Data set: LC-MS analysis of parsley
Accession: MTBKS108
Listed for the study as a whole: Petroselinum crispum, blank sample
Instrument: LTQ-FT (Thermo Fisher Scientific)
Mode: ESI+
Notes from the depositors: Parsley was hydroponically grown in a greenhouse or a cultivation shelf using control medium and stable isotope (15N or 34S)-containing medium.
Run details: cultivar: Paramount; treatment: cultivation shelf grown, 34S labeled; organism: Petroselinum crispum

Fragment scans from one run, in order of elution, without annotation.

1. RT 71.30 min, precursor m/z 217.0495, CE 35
173.0518 13
189.0463 4
202.0012 100
202.9935 8

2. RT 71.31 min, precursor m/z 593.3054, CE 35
191.1231 16
217.1050 22
225.0371 22
251.1454 16
260.0428 14
272.0724 44
341.2345 43
342.3402 26
375.1696 67
376.2731 48
389.2024 15
464.2119 100
465.2438 47
576.1223 20

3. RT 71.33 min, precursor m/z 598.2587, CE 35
491.3181 3
523.2919 7
566.3298 100

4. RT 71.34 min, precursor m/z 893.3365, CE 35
351.4017 20
535.1113 18
597.3439 22
678.2288 19
682.3151 20
701.5250 34
719.0057 45
745.1495 22
746.7504 18
769.3171 19
788.1296 21
806.8453 25
874.5162 50
875.2984 100

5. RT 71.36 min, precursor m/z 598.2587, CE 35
348.2567 2
491.2025 3
523.2944 5
566.3054 100

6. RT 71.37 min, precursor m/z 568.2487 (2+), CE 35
310.2248 23
397.4554 25
439.3763 22
492.2079 40
493.4002 48
494.8214 51
503.8600 29
523.3992 26
530.9128 44
549.3580 45
550.3161 59
558.6871 62
559.3735 100
826.4258 67

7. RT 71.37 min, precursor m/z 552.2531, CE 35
405.2979 100
406.2935 18
423.1254 15
424.2337 2
477.2648 10
478.3483 2
534.3854 4

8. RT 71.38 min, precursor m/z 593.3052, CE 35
185.0651 10
191.0623 16
205.2436 10
217.1747 21
225.1149 17
251.1325 16
272.1313 38
341.2456 45
342.2325 20
375.2377 76
376.3060 40
464.2434 100
465.2954 45
576.4518 17

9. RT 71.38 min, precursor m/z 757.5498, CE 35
387.2686 24
495.6573 26
601.3245 26
603.4473 21
649.1469 73
682.2813 24
683.9497 35
685.2795 29
695.4062 24
699.6188 23
732.3088 22
733.9414 39
738.7209 85
739.5429 100

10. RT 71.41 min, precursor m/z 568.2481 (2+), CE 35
310.1305 23
397.4233 29
439.3052 24
492.3116 40
493.2042 38
494.5737 48
503.8237 34
523.4318 41
530.8525 47
549.3572 40
550.4257 52
558.5836 55
559.3222 100
826.3651 62

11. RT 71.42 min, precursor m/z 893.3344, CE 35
353.2468 18
436.3309 27
500.4204 20
530.9896 18
584.3168 20
616.0623 27
677.4650 42
763.2975 21
831.6049 29
857.1903 39
864.1221 16
874.7087 100
875.3558 13
884.3463 34

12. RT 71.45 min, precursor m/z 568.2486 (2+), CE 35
388.4151 23
439.3749 24
492.3494 29
493.3373 43
494.7209 36
503.7061 34
523.3978 51
529.8401 20
530.7988 33
549.3510 32
550.3524 51
558.5195 58
559.3488 100
826.5188 52

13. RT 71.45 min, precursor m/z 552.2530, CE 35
405.2777 100
406.2405 20
423.1210 15
477.2226 9
478.2986 2
534.2906 3

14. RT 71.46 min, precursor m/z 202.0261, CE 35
145.9469 4
173.9222 100

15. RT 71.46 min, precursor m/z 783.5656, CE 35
521.2281 24
541.4485 13
575.5752 15
580.8099 12
591.3154 25
613.3356 11
645.1680 21
650.9274 14
651.6621 16
659.9854 13
674.8513 14
693.8188 22
703.1410 12
765.3914 100

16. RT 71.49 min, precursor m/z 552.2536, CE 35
405.2620 100
423.1266 11
477.2454 9
534.3990 3

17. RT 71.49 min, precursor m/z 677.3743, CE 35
231.0220 20
245.8727 26
414.5026 29
434.4495 45
465.0942 24
504.9738 43
545.2628 28
603.9606 50
612.1534 23
618.2682 32
633.3655 35
646.4553 100
658.3037 63
659.4191 87

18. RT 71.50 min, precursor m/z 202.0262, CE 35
145.9718 3
173.9248 100

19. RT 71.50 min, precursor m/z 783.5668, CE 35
410.1715 24
455.1896 28
503.4357 54
523.1092 36
542.5667 23
562.9794 19
567.1732 20
614.9586 23
651.7847 44
666.3859 22
709.3063 23
737.6967 26
765.2790 100
766.7424 97

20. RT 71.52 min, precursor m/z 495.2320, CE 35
217.1118 27
243.1879 13
253.1085 12
277.2072 8
279.0389 10
348.2953 3
366.1687 100
372.3581 3
432.0936 2
476.2379 2
477.3537 14
478.3201 5

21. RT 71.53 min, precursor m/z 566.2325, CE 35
271.1381 52
272.0564 13
362.1465 22
417.4110 12
418.3985 35
419.2751 13
433.1494 27
436.1878 29
437.2812 36
491.2984 30
521.7325 12
522.3779 100
547.3067 11
548.2449 17

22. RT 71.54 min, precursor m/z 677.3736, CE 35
431.2682 17
515.4268 30
564.9840 20
569.3772 30
577.7655 31
578.4214 18
603.3253 100
604.0342 31
612.5440 24
647.6072 22
656.0582 30
658.5856 43
659.6066 62
667.8873 19

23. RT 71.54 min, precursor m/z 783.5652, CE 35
435.2883 14
519.3358 26
541.4153 14
568.2336 17
665.7239 26
674.4860 37
683.1252 13
683.9901 17
696.6140 13
718.6450 23
719.6364 21
725.1304 20
747.3117 15
765.4047 100

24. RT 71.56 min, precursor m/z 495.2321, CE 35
190.0270 3
217.0921 29
243.1681 11
253.1074 14
277.1620 7
279.1205 10
354.3910 3
366.2034 100
372.1211 2
472.6917 3
477.2941 11
478.2470 6
486.0517 4

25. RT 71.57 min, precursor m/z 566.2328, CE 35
271.1182 40
272.2105 13
362.1386 26
417.3558 17
418.3218 56
419.2479 17
433.1830 21
435.1508 11
436.2007 42
437.2808 34
491.2455 20
521.8129 19
522.4163 100
548.3279 21

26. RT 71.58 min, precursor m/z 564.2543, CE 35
289.1819 2
384.3612 2
417.2729 100
418.2444 3
435.1526 49
489.3228 11
520.3322 4
546.4012 4

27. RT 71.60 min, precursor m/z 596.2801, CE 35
405.2427 100
423.2083 3
521.1569 5
564.3137 9
578.2874 2

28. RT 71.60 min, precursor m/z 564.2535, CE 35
289.2121 3
332.3304 2
417.2784 100
418.2177 4
435.1772 56
489.3318 13
520.2572 3
546.2744 5

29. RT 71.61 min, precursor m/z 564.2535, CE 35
271.0540 35
272.1465 11
362.1061 19
417.2403 20
418.2955 76
419.3345 16
433.0534 21
435.3655 16
436.2641 50
437.1647 30
490.3345 14
491.3483 16
522.2563 100
548.3585 16

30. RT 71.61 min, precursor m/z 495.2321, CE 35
217.1478 22
243.1397 8
253.1054 17
277.0606 9
279.1157 6
281.3084 13
366.2173 100
372.2974 5
457.8785 4
459.0559 4
476.9174 13
477.8451 3
478.7326 5
486.1200 7
